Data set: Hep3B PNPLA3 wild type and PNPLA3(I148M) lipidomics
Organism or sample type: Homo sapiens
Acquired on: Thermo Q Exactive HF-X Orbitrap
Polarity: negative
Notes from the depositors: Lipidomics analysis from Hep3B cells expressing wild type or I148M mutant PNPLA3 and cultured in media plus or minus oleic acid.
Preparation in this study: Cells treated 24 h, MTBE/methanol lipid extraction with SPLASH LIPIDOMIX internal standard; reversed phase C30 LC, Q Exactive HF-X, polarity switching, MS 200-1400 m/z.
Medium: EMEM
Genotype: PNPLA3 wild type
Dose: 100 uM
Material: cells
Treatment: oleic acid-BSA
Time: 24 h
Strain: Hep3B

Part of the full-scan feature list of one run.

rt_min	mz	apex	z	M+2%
8.90	271.016	3.4e5	-	-
8.90	749.602	3.3e5	1	-
8.90	214.489	2.3e5	-	-
8.90	473.282	2.1e5	-	-
8.90	861.592	1.8e5	-	-
8.90	1017.462	1.6e5	1	-
8.90	244.985	1.2e5	-	-
8.90	411.384	9.2e4	-	-
8.92	904.600	2.7e5	-	-
8.92	407.168	1.4e5	-	-
8.92	481.332	1.4e5	-	-
8.92	895.550	1.2e5	-	-
8.92	744.597	1.2e5	-	-
8.92	748.620	1.1e5	-	-
8.92	1159.454	7.0e4	-	-
8.92	204.940	6.8e4	-	-
8.92	877.479	6.8e4	-	-
8.92	871.533	6.4e4	-	-
8.93	293.176	3.9e5	1	-
8.93	681.615	3.8e5	1	-
8.93	1640.043	3.3e5	1	59
8.93	949.474	2.5e5	1	-
8.93	1023.480	2.5e5	1	-
8.93	742.632	1.4e5	1	-
8.93	1663.026	1.2e5	-	-
8.93	302.832	1.1e5	-	-
8.93	204.885	1.1e5	-	-
8.93	903.480	1.0e5	-	-
8.93	791.613	1.0e5	-	-
8.93	221.154	1.0e5	-	-
8.93	757.502	9.4e4	-	-
8.93	933.500	8.8e4	-	-
8.93	269.212	8.7e4	-	-
8.93	313.238	7.4e4	-	-
8.93	239.092	7.3e4	-	-
8.93	205.135	6.5e4	-	-
8.95	811.583	2.9e5	1	-
8.95	727.599	2.1e5	1	-
8.95	829.592	2.1e5	1	-
8.95	214.493	1.7e5	-	-
